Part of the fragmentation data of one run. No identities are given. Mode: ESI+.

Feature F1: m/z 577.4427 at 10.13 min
577.4427 ... 100%, 295.1751 ... 10%, 535.3940 ... 2%, 296.1792 ... 2%, 323.1868 ... 2%,
325.2036 ... 1%, 237.1285 ... 1%, 575.4111 ... 1%, 536.3960 ... 1%, 575.4612 ... 1%,
253.1247 ... 1%

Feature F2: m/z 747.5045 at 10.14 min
747.5054 ... 100%, 744.5420 ... 59%, 745.5428 ... 34%, 251.0757 ... 31%, 269.0880 ... 28%,
687.4821 ... 17%, 184.0520 ... 16%, 233.0651 ... 10%, 684.5161 ... 9%, 575.3561 ... 7%,
688.4832 ... 7%, 205.0658 ... 5%, 252.0804 ... 4%, 635.3786 ... 4%, 270.0908 ... 4%,
572.3904 ... 4%, 308.1394 ... 4%, 632.4124 ... 4%, 689.4918 ... 3%, 187.0528 ... 3%,
685.5251 ... 3%, 576.3567 ... 3%, 515.3281 ... 2%, 223.0797 ... 2%, 311.1010 ... 2%,
262.1278 ... 2%, 744.0526 ... 2%, 234.0667 ... 2%, 627.4615 ... 2%, 636.3823 ... 2%,
573.3968 ... 2%, 403.2019 ... 2%, 215.0517 ... 2%, 578.5188 ... 2%, 463.2231 ... 2%,
290.1239 ... 2%

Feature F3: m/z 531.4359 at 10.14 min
531.4356 ... 100%, 529.4176 ... 32%, 528.4092 ... 3%, 407.3072 ... 3%, 389.2871 ... 2%,
391.3074 ... 1%, 179.0804 ... 1%, 179.0457 ... 1%, 283.2520 ... 1%, 404.3193 ... 1%,
473.2972 ... 1%, 392.3040 ... 1%, 403.3105 ... 1%, 397.1851 ... 1%, 514.3600 ... 1%,
294.2299 ... 1%, 390.2975 ... 1%, 249.1296 ... 1%, 272.1545 ... 1%, 226.9311 ... 1%,
189.1395 ... 1%, 423.2076 ... 1%

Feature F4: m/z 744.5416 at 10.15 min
744.5409 ... 100%, 251.0758 ... 39%, 184.0524 ... 31%, 269.0876 ... 22%, 742.5266 ... 20%,
687.4808 ... 13%, 684.5187 ... 11%, 233.0647 ... 6%, 308.1386 ... 6%, 205.0670 ... 6%,
572.3930 ... 6%, 685.5222 ... 5%, 632.4178 ... 5%, 575.3597 ... 5%, 741.5787 ... 5%,
635.3799 ... 4%, 270.0929 ... 4%, 578.5148 ... 4%, 688.4893 ... 4%, 252.0808 ... 4%,
576.4935 ... 3%, 223.0796 ... 3%, 515.3334 ... 3%, 682.5023 ... 2%, 741.5096 ... 2%,
636.3860 ... 2%, 463.2269 ... 2%, 145.0790 ... 2%, 686.5276 ... 2%, 187.0547 ... 2%,
460.2673 ... 2%, 630.3914 ... 2%, 381.2150 ... 2%, 262.1280 ... 2%, 311.1015 ... 2%,
579.5123 ... 2%

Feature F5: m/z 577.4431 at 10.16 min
577.4425 ... 100%, 295.1757 ... 12%, 535.3931 ... 3%, 575.4089 ... 2%, 575.4531 ... 2%,
296.1803 ... 2%, 325.2056 ... 2%, 237.1285 ... 1%, 323.1862 ... 1%, 536.4041 ... 1%,
253.1239 ... 1%

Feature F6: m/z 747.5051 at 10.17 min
744.5414 ... 100%, 747.5051 ... 76%, 745.5449 ... 57%, 251.0763 ... 44%, 184.0517 ... 20%,
269.0878 ... 11%, 684.5233 ... 10%, 308.1372 ... 9%, 576.4939 ... 9%, 687.4843 ... 8%,
205.0663 ... 7%, 252.0792 ... 7%, 572.3912 ... 5%, 685.5232 ... 5%, 233.0643 ... 5%,
632.4170 ... 5%, 575.3574 ... 4%, 577.4998 ... 4%, 635.3749 ... 4%, 381.2162 ... 4%,
578.5066 ... 4%, 573.3948 ... 3%, 688.4856 ... 3%, 270.0862 ... 3%, 744.0591 ... 3%,
262.1281 ... 3%, 244.1178 ... 2%, 576.3586 ... 2%, 636.3860 ... 2%, 309.1407 ... 2%,
520.2855 ... 2%, 633.4167 ... 2%

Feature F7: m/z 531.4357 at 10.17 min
531.4363 ... 100%, 529.4193 ... 32%, 528.4063 ... 4%, 407.3072 ... 2%, 273.1679 ... 2%,
403.3077 ... 1%, 408.3173 ... 1%, 283.2477 ... 1%, 107.0568 ... 1%, 173.0686 ... 1%,
363.1671 ... 1%

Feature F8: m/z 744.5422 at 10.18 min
744.5414 ... 100%, 251.0755 ... 29%, 184.0526 ... 24%, 576.4944 ... 17%, 742.5259 ... 16%,
684.5173 ... 9%, 632.4122 ... 7%, 687.4793 ... 7%, 269.0885 ... 6%, 233.0650 ... 6%,
205.0674 ... 6%, 308.1385 ... 5%, 577.4985 ... 5%, 685.5241 ... 4%, 741.5703 ... 4%,
572.3879 ... 3%, 575.3507 ... 3%, 262.1293 ... 3%, 335.1736 ... 2%, 290.1258 ... 2%,
381.2210 ... 2%, 244.1171 ... 2%, 633.4152 ... 2%, 688.4869 ... 2%, 578.5068 ... 2%,
252.0777 ... 2%, 741.5162 ... 2%, 573.3982 ... 2%, 630.3983 ... 2%, 216.0803 ... 2%,
309.1399 ... 2%, 104.0760 ... 2%, 311.1021 ... 1%, 520.2825 ... 1%, 187.0533 ... 1%,
635.3856 ... 1%

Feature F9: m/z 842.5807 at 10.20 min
842.5804 ... 100%, 346.1541 ... 14%, 782.5554 ... 9%, 783.5652 ... 6%, 318.1593 ... 4%,
670.4315 ... 3%, 364.1663 ... 3%, 347.1576 ... 3%, 730.4533 ... 3%, 300.1493 ... 3%,
839.6175 ... 2%, 328.1453 ... 2%, 840.5791 ... 2%, 657.5823 ... 2%, 840.6683 ... 2%,
272.1502 ... 1%, 671.4303 ... 1%, 538.2219 ... 1%, 282.1349 ... 1%, 254.1406 ... 1%,
784.5787 ... 1%, 731.4583 ... 1%, 587.3465 ... 1%, 135.0886 ... 1%, 319.1563 ... 1%,
273.1403 ... 1%, 723.5406 ... 1%, 840.5298 ... 1%, 227.1239 ... 1%, 531.4299 ... 1%,
762.6129 ... 1%, 104.0757 ... 1%, 785.5486 ... 1%, 355.1836 ... 1%, 816.5200 ... 1%,
163.1264 ... 1%

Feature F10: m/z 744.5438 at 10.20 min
744.5410 ... 100%, 251.0753 ... 75%, 184.0523 ... 43%, 576.4955 ... 17%, 742.5344 ... 17%,
233.0631 ... 15%, 269.0858 ... 14%, 252.0795 ... 10%, 684.5203 ... 9%, 741.5739 ... 9%,
205.0679 ... 9%, 687.4828 ... 8%, 632.4089 ... 7%, 575.3561 ... 6%, 688.5101 ... 6%,
577.5003 ... 6%, 666.5315 ... 4%, 635.3762 ... 4%, 685.5229 ... 4%, 633.4165 ... 4%,
572.3918 ... 3%, 189.0702 ... 3%, 185.0548 ... 3%, 381.2245 ... 3%, 689.5016 ... 3%,
578.4983 ... 3%, 223.0811 ... 3%, 207.0800 ... 3%, 463.2254 ... 3%, 308.1400 ... 3%,
383.3588 ... 2%, 279.0739 ... 2%, 335.1737 ... 2%, 297.0831 ... 2%, 270.0963 ... 2%,
95.0540 ... 2%

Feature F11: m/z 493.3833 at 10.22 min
493.3828 ... 100%, 381.2527 ... 71%, 269.1220 ... 19%, 382.2571 ... 13%, 383.2560 ... 3%,
270.1265 ... 2%, 491.3025 ... 2%, 325.2009 ... 2%, 300.3171 ... 2%, 491.4231 ... 2%

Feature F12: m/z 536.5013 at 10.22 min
262.2383 ... 100%, 263.2415 ... 23%, 280.2502 ... 19%, 250.2377 ... 8%, 281.2530 ... 4%,
518.4883 ... 3%, 256.2480 ... 3%, 94.0332 ... 3%, 533.4528 ... 2%

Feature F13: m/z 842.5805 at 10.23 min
842.5805 ... 100%, 346.1548 ... 10%, 782.5582 ... 9%, 783.5662 ... 7%, 364.1657 ... 4%,
784.5915 ... 3%, 670.4351 ... 3%, 300.1451 ... 3%, 347.1559 ... 2%, 318.1586 ... 2%,
840.6113 ... 2%, 558.4868 ... 2%, 328.1469 ... 2%, 730.4524 ... 2%, 671.4384 ... 2%,
282.1349 ... 2%, 761.6156 ... 2%, 731.4647 ... 2%, 839.6145 ... 2%, 839.6569 ... 2%,
840.7684 ... 2%, 272.1529 ... 1%, 348.1613 ... 1%, 785.5992 ... 1%, 839.5411 ... 1%,
184.0509 ... 1%, 531.4362 ... 1%, 301.1374 ... 1%, 255.1234 ... 1%, 493.3788 ... 1%,
839.4873 ... 1%, 608.4359 ... 1%, 284.1524 ... 1%, 319.1655 ... 1%, 254.1352 ... 1%,
588.3604 ... 1%

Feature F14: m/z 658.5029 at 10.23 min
658.5039 ... 100%, 225.0584 ... 99%, 601.4442 ... 52%, 489.3153 ... 34%, 549.3376 ... 32%,
207.0463 ... 24%, 602.4474 ... 14%, 546.3731 ... 14%, 656.4868 ... 14%, 377.1851 ... 13%,
179.0488 ... 11%, 226.0614 ... 9%, 243.0697 ... 9%, 161.0371 ... 8%, 189.0345 ... 6%,
547.3754 ... 6%, 434.2457 ... 6%, 550.3365 ... 5%, 437.2093 ... 5%, 197.0609 ... 5%,
490.3187 ... 4%, 432.2335 ... 3%, 544.3588 ... 3%, 151.0522 ... 3%, 655.5043 ... 3%,
378.1880 ... 2%

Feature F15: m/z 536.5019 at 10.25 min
262.2381 ... 100%, 263.2414 ... 22%, 280.2502 ... 18%, 250.2372 ... 7%, 256.2488 ... 4%,
281.2541 ... 3%, 518.4888 ... 3%, 94.0337 ... 2%, 245.2105 ... 2%

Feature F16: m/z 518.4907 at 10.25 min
262.2383 ... 100%, 263.2411 ... 29%, 280.2495 ... 23%, 250.2354 ... 7%, 281.2531 ... 6%,
256.2480 ... 4%, 518.4894 ... 3%, 133.0745 ... 3%, 251.2419 ... 2%, 500.4819 ... 2%,
121.0748 ... 2%

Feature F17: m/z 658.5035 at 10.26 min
658.5028 ... 100%, 225.0584 ... 46%, 546.3743 ... 18%, 549.3391 ... 16%, 601.4399 ... 14%,
489.3153 ... 11%, 207.0459 ... 9%, 547.3724 ... 9%, 434.2459 ... 7%, 656.4880 ... 6%,
226.0627 ... 5%, 437.2077 ... 5%, 602.4450 ... 4%, 655.4891 ... 4%, 179.0477 ... 4%,
243.0690 ... 3%, 550.3405 ... 3%, 377.1887 ... 3%, 655.4324 ... 3%, 490.3199 ... 3%,
181.0659 ... 2%, 197.0605 ... 2%, 151.0489 ... 2%, 416.2395 ... 2%, 161.0350 ... 2%,
569.4153 ... 1%, 337.1938 ... 1%, 189.0330 ... 1%, 488.3080 ... 1%, 325.2061 ... 1%,
269.1101 ... 1%, 435.2495 ... 1%, 266.1569 ... 1%, 355.2025 ... 1%, 317.1643 ... 1%,
293.1580 ... 1%

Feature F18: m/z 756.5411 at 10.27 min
756.5416 ... 100%, 320.1376 ... 17%, 696.5165 ... 10%, 584.3934 ... 8%, 644.4140 ... 6%,
697.5256 ... 4%, 321.1427 ... 4%, 274.1305 ... 4%, 585.3945 ... 3%, 256.1185 ... 3%,
645.4174 ... 3%, 753.5505 ... 3%, 302.1273 ... 2%, 292.1425 ... 2%, 317.1611 ... 2%,
472.2622 ... 2%, 698.5189 ... 2%, 228.1211 ... 1%, 754.5594 ... 1%, 184.0529 ... 1%,
471.3240 ... 1%, 246.1340 ... 1%, 654.4211 ... 1%, 501.3194 ... 1%, 338.1509 ... 1%,
532.2878 ... 1%, 318.1628 ... 1%, 655.4310 ... 1%, 360.1307 ... 1%, 499.3690 ... 1%,
284.1199 ... 1%, 322.1444 ... 1%, 165.0648 ... 1%, 752.5414 ... 1%, 258.1310 ... 1%,
247.1373 ... 1%

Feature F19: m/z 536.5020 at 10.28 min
262.2383 ... 100%, 263.2426 ... 20%, 280.2495 ... 17%, 533.4566 ... 11%, 282.2651 ... 9%,
250.2389 ... 7%, 534.4556 ... 5%, 264.2517 ... 4%, 281.2536 ... 4%, 518.4930 ... 4%,
256.2498 ... 3%, 299.2938 ... 3%, 94.0346 ... 3%, 293.1269 ... 3%, 253.0270 ... 2%,
336.7920 ... 2%, 365.1646 ... 2%, 107.0561 ... 2%, 519.5001 ... 2%

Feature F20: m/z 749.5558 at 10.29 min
749.5536 ... 100%, 747.5060 ... 28%, 497.3043 ... 25%, 746.5593 ... 18%, 747.5668 ... 13%,
320.1373 ... 12%, 184.0534 ... 9%, 361.2655 ... 8%, 313.2617 ... 7%, 495.2904 ... 7%,
498.3098 ... 7%, 688.5041 ... 6%, 687.4932 ... 6%, 251.0770 ... 5%, 311.2449 ... 5%,
383.3581 ... 5%, 496.2888 ... 5%, 347.2512 ... 5%, 689.5132 ... 4%, 392.2805 ... 4%,
549.4878 ... 4%, 185.0187 ... 4%, 95.0542 ... 4%, 314.2621 ... 4%, 469.3288 ... 4%,
274.1369 ... 3%, 104.0789 ... 3%, 81.0362 ... 3%, 228.0711 ... 3%, 576.3901 ... 3%,
554.4107 ... 3%, 132.0781 ... 3%, 579.4410 ... 3%, 636.3919 ... 3%, 312.2512 ... 3%,
179.0855 ... 2%

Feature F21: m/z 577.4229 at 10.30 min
577.4218 ... 100%, 321.1719 ... 16%, 575.4550 ... 6%, 196.0732 ... 6%, 339.1836 ... 4%,
323.1862 ... 3%, 574.4459 ... 2%, 322.1751 ... 2%, 127.0477 ... 1%, 325.2038 ... 1%,
149.0716 ... 1%, 341.1986 ... 1%, 109.0725 ... 1%, 327.2169 ... 1%, 325.1764 ... 1%,
379.1703 ... 1%, 133.0742 ... 1%, 119.0536 ... 1%, 233.1360 ... 1%, 123.0538 ... 1%,
301.2002 ... 1%, 403.2784 ... 1%, 463.2926 ... 1%, 263.1460 ... 1%, 324.1889 ... 1%,
326.2084 ... 1%, 90.9444 ... 1%, 295.1328 ... 1%, 206.8689 ... 1%, 121.0744 ... 1%,
184.1003 ... 1%, 234.1047 ... 1%, 349.1589 ... 1%, 151.0856 ... 1%

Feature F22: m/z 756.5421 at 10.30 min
756.5415 ... 100%, 753.5411 ... 18%, 320.1382 ... 11%, 696.5166 ... 8%, 752.5364 ... 7%,
754.5436 ... 6%, 644.4105 ... 5%, 584.3928 ... 5%, 697.5191 ... 4%, 274.1297 ... 3%,
645.4215 ... 3%, 497.3004 ... 2%, 321.1387 ... 2%, 256.1191 ... 2%, 471.3218 ... 2%,
499.3122 ... 2%, 302.1257 ... 2%, 472.2663 ... 2%, 698.5248 ... 1%, 498.3029 ... 1%,
184.0504 ... 1%, 532.2847 ... 1%, 275.1287 ... 1%, 246.1339 ... 1%, 472.3353 ... 1%,
473.2542 ... 1%, 753.6728 ... 1%, 383.3514 ... 1%, 331.1864 ... 1%, 284.1084 ... 1%,
375.2042 ... 1%, 325.1237 ... 1%, 292.1359 ... 1%, 293.1455 ... 1%, 228.1212 ... 1%,
362.2604 ... 1%

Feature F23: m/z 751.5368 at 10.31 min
751.5361 ... 100%, 497.3059 ... 13%, 749.5527 ... 8%, 495.2900 ... 7%, 498.3133 ... 3%,
320.1396 ... 3%, 748.5497 ... 3%, 696.5148 ... 2%, 313.2633 ... 2%, 361.2649 ... 2%,
496.2931 ... 2%, 274.1291 ... 1%, 584.3863 ... 1%, 392.2819 ... 1%, 644.4097 ... 1%,
501.3124 ... 1%, 185.0239 ... 1%, 499.3111 ... 1%, 688.5113 ... 1%, 239.2215 ... 1%,
532.2888 ... 1%, 689.5132 ... 1%, 161.1094 ... 1%

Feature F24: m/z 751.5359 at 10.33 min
751.5353 ... 100%, 497.3047 ... 15%, 749.5536 ... 9%, 495.2899 ... 7%, 498.3040 ... 4%,
320.1389 ... 4%, 361.2633 ... 4%, 313.2594 ... 3%, 696.5146 ... 3%, 748.5399 ... 3%,
644.4129 ... 2%, 496.2916 ... 2%, 584.3843 ... 2%, 311.2447 ... 1%, 302.1268 ... 1%,
355.1798 ... 1%, 256.1158 ... 1%, 688.5017 ... 1%, 580.4512 ... 1%, 184.0520 ... 1%,
362.2673 ... 1%, 274.1286 ... 1%, 308.2918 ... 1%, 159.0928 ... 1%, 392.2846 ... 1%,
239.2179 ... 1%, 185.0214 ... 1%, 314.2635 ... 1%, 258.1692 ... 1%, 749.4134 ... 1%,
246.1328 ... 1%, 109.0723 ... 1%, 365.2558 ... 1%, 472.2545 ... 1%, 369.1581 ... 1%,
697.5283 ... 1%

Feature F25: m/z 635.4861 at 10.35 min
635.4863 ... 100%, 353.2210 ... 11%, 354.2244 ... 2%, 633.4862 ... 2%, 295.1733 ... 2%,
593.4358 ... 2%, 632.4883 ... 1%, 311.1734 ... 1%, 594.4434 ... 1%, 633.1487 ... 1%,
296.1772 ... 1%, 579.4370 ... 1%, 575.4367 ... 1%, 633.3873 ... 1%, 253.1293 ... 1%

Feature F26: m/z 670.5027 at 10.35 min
670.5033 ... 100%, 558.3768 ... 21%, 446.2469 ... 8%, 559.3804 ... 7%, 667.5149 ... 4%,
629.3725 ... 4%, 668.5344 ... 3%, 447.2504 ... 2%, 147.9893 ... 2%, 560.3867 ... 2%,
381.3419 ... 1%, 316.1031 ... 1%, 630.3807 ... 1%, 428.2321 ... 1%, 203.1599 ... 1%,
334.1160 ... 1%, 175.1276 ... 1%, 637.4443 ... 1%, 371.1819 ... 1%, 561.5004 ... 1%,
429.2392 ... 1%, 668.4127 ... 1%, 175.0894 ... 1%, 560.4266 ... 1%, 226.1650 ... 1%,
542.4831 ... 1%, 289.1315 ... 1%, 667.4120 ... 1%, 383.3608 ... 1%, 147.0923 ... 1%,
531.4319 ... 1%, 137.0331 ... 1%, 239.0664 ... 1%, 668.3600 ... 1%, 161.1120 ... 1%,
242.1833 ... 1%

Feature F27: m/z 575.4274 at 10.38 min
575.4263 ... 100%, 463.2987 ... 22%, 464.3013 ... 7%, 351.1690 ... 4%, 573.4452 ... 2%,
465.3029 ... 1%, 323.1835 ... 1%, 321.1705 ... 1%, 352.1710 ... 1%, 572.4813 ... 1%

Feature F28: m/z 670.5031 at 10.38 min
670.5022 ... 100%, 558.3758 ... 18%, 559.3801 ... 8%, 446.2479 ... 6%, 447.2490 ... 2%,
667.5072 ... 2%, 428.2385 ... 2%, 334.1138 ... 2%, 668.5279 ... 2%, 668.5772 ... 1%,
560.3834 ... 1%, 381.3422 ... 1%, 215.1636 ... 1%, 161.1082 ... 1%, 448.2612 ... 1%,
147.9882 ... 1%, 611.4731 ... 1%

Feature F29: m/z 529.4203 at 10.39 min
529.4188 ... 100%, 158.9426 ... 4%, 212.1468 ... 3%, 95.0536 ... 3%, 527.3979 ... 3%,
165.1039 ... 3%, 123.0187 ... 2%, 403.3185 ... 2%, 527.2451 ... 2%, 191.0086 ... 2%,
443.3790 ... 2%, 527.2823 ... 2%, 209.0608 ... 2%

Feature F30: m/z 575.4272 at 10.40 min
575.4271 ... 100%, 463.3007 ... 20%, 573.4464 ... 6%, 464.3036 ... 6%, 572.5001 ... 5%,
573.4996 ... 4%, 351.1661 ... 4%, 323.1844 ... 3%, 237.0953 ... 2%, 333.1570 ... 1%,
465.3067 ... 1%, 352.1709 ... 1%, 335.2470 ... 1%, 321.1664 ... 1%, 173.1098 ... 1%,
181.0611 ... 1%, 123.0541 ... 1%, 163.0923 ... 1%, 573.2687 ... 1%, 81.0354 ... 1%,
158.9396 ... 1%, 473.3575 ... 1%, 531.4588 ... 1%, 301.1933 ... 1%, 123.0896 ... 1%,
109.0729 ... 1%, 241.1850 ... 1%, 155.0853 ... 1%, 239.1451 ... 1%, 517.4269 ... 1%,
149.0751 ... 1%, 320.2343 ... 1%, 339.1772 ... 1%, 282.2641 ... 1%, 317.2346 ... 1%,
145.0015 ... 1%

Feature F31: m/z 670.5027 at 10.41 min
670.5037 ... 100%, 667.5132 ... 20%, 558.3745 ... 16%, 559.3749 ... 10%, 668.5154 ... 9%,
446.2462 ... 8%, 381.3450 ... 4%, 161.1093 ... 3%, 560.4980 ... 3%, 109.0724 ... 3%,
334.1141 ... 2%, 416.2563 ... 2%, 667.3812 ... 2%, 147.9884 ... 2%, 447.2507 ... 2%,
175.0875 ... 2%, 667.4367 ... 2%, 382.3467 ... 2%, 563.3522 ... 2%, 255.1952 ... 2%,
135.0891 ... 2%, 175.1239 ... 2%, 123.0127 ... 1%, 355.1745 ... 1%, 667.3067 ... 1%,
244.1752 ... 1%, 149.1063 ... 1%, 279.1431 ... 1%, 144.0780 ... 1%, 221.0608 ... 1%,
357.1969 ... 1%, 614.5398 ... 1%, 428.2365 ... 1%, 457.1804 ... 1%, 609.4696 ... 1%,
613.4741 ... 1%

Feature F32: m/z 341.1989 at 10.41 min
341.1978 ... 100%, 339.1848 ... 20%, 143.0624 ... 8%, 197.0589 ... 7%, 298.2599 ... 6%,
147.0910 ... 5%

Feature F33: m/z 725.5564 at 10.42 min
725.5554 ... 100%, 469.3099 ... 36%, 470.3112 ... 11%, 685.4329 ... 7%, 723.5601 ... 6%,
722.5618 ... 5%, 593.5074 ... 3%, 686.4417 ... 2%, 471.3089 ... 2%, 147.0914 ... 1%,
84.9954 ... 1%, 594.5111 ... 1%, 663.4884 ... 1%, 624.3934 ... 1%, 664.4837 ... 1%,
104.0785 ... 1%, 551.3447 ... 1%, 355.1855 ... 1%, 709.5366 ... 1%, 469.2547 ... 1%,
557.4482 ... 1%, 723.3563 ... 1%, 419.2438 ... 1%, 337.2549 ... 1%, 723.4019 ... 1%,
627.4216 ... 1%, 695.4096 ... 1%, 623.3727 ... 1%

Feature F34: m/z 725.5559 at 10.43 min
725.5554 ... 100%, 469.3083 ... 31%, 470.3123 ... 8%, 685.4415 ... 5%, 722.5541 ... 5%,
723.5527 ... 4%, 593.5024 ... 3%, 686.4373 ... 3%, 471.3144 ... 2%, 337.2610 ... 2%,
104.0760 ... 2%, 687.4521 ... 1%, 165.0658 ... 1%, 511.2786 ... 1%, 361.2619 ... 1%,
594.5107 ... 1%, 355.1830 ... 1%, 131.0581 ... 1%

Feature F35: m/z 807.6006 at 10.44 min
807.6010 ... 100%, 804.6029 ... 5%, 805.5919 ... 4%, 210.1662 ... 2%, 572.5012 ... 2%,
527.3507 ... 2%, 475.3526 ... 1%, 627.4395 ... 1%, 803.6282 ... 1%, 184.0515 ... 1%,
315.1794 ... 1%, 128.1143 ... 1%, 587.4689 ... 1%, 573.5073 ... 1%, 528.3517 ... 1%,
227.1520 ... 1%, 181.0593 ... 1%, 135.0872 ... 1%, 788.5540 ... 1%, 501.2802 ... 1%,
631.6208 ... 1%, 435.2473 ... 1%, 744.5093 ... 1%, 151.0514 ... 1%, 746.5251 ... 1%,
726.5775 ... 1%, 343.1780 ... 1%, 528.1665 ... 1%, 549.3969 ... 1%, 624.4915 ... 1%,
762.5337 ... 1%, 203.0815 ... 1%, 377.2973 ... 1%, 737.5861 ... 1%, 303.1407 ... 1%,
305.1225 ... 1%

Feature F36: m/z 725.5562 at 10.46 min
725.5569 ... 100%, 469.3103 ... 47%, 470.3120 ... 11%, 722.5563 ... 8%, 685.4426 ... 5%,
337.2635 ... 4%, 723.5616 ... 4%, 686.4409 ... 2%, 593.5089 ... 2%, 104.0779 ... 2%,
471.3178 ... 2%, 551.3298 ... 1%, 594.5167 ... 1%, 343.1793 ... 1%, 723.6387 ... 1%,
497.3376 ... 1%, 173.1103 ... 1%, 132.0759 ... 1%, 107.0559 ... 1%

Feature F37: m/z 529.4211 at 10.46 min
529.4196 ... 100%, 429.3300 ... 3%, 527.3947 ... 3%, 283.2519 ... 3%, 256.2455 ... 3%,
277.1627 ... 2%, 276.2556 ... 2%, 264.2515 ... 2%, 527.3081 ... 1%, 135.0864 ... 1%,
109.0724 ... 1%, 161.1115 ... 1%, 83.0509 ... 1%

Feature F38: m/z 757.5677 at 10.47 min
757.5697 ... 100%, 471.3256 ... 28%, 755.5805 ... 11%, 645.4506 ... 9%, 472.3280 ... 7%,
515.3773 ... 4%, 473.3336 ... 4%, 754.5768 ... 3%, 184.0506 ... 3%, 469.3166 ... 2%,
339.2736 ... 2%, 347.1779 ... 2%, 516.3810 ... 2%, 431.2433 ... 2%, 646.4575 ... 2%,
755.4658 ... 2%, 161.1108 ... 2%, 349.1845 ... 2%, 470.3152 ... 2%, 209.0674 ... 2%,
432.2333 ... 2%, 543.3703 ... 2%, 135.0907 ... 2%, 383.3618 ... 1%, 755.6932 ... 1%,
215.1596 ... 1%, 375.2430 ... 1%, 281.2143 ... 1%, 339.1821 ... 1%, 403.2527 ... 1%,
267.0709 ... 1%, 175.1251 ... 1%, 149.1030 ... 1%, 755.3858 ... 1%, 355.1700 ... 1%,
533.3066 ... 1%

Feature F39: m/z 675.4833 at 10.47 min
673.5395 ... 100%, 675.4837 ... 86%, 381.3446 ... 13%, 563.3567 ... 11%, 149.1091 ... 7%,
161.1088 ... 6%, 95.0543 ... 6%, 159.0935 ... 6%, 672.5316 ... 5%, 135.0906 ... 5%,
564.3587 ... 4%, 297.2434 ... 4%, 323.2811 ... 4%, 382.3515 ... 4%, 257.2105 ... 3%,
255.1944 ... 3%, 331.2528 ... 3%, 451.2230 ... 3%, 417.2982 ... 3%, 271.2272 ... 3%,
203.1576 ... 2%, 231.1926 ... 2%, 215.1619 ... 2%, 147.0902 ... 2%, 175.1233 ... 2%,
375.2388 ... 2%, 383.3602 ... 2%, 293.2058 ... 2%, 213.1435 ... 2%, 189.1460 ... 2%,
133.0741 ... 2%, 217.1739 ... 2%

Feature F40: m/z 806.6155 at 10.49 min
806.6157 ... 100%, 803.6142 ... 1%, 804.6355 ... 1%, 376.3098 ... 1%

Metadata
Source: Sarcophyton trocheliophorum
Acquired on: maXis
Study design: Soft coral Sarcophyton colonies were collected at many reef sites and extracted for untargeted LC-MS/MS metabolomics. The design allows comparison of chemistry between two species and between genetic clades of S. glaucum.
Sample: method: C18 reverse phase, ESI positive, maXis; extract: dichloromethane-methanol (1:1); material: soft coral tissue, dried; latitude and longitude as deposited: 7.54 N, 134.47 E
Dataset: Sarcophyton coral samples from Palau
Keywords: coral
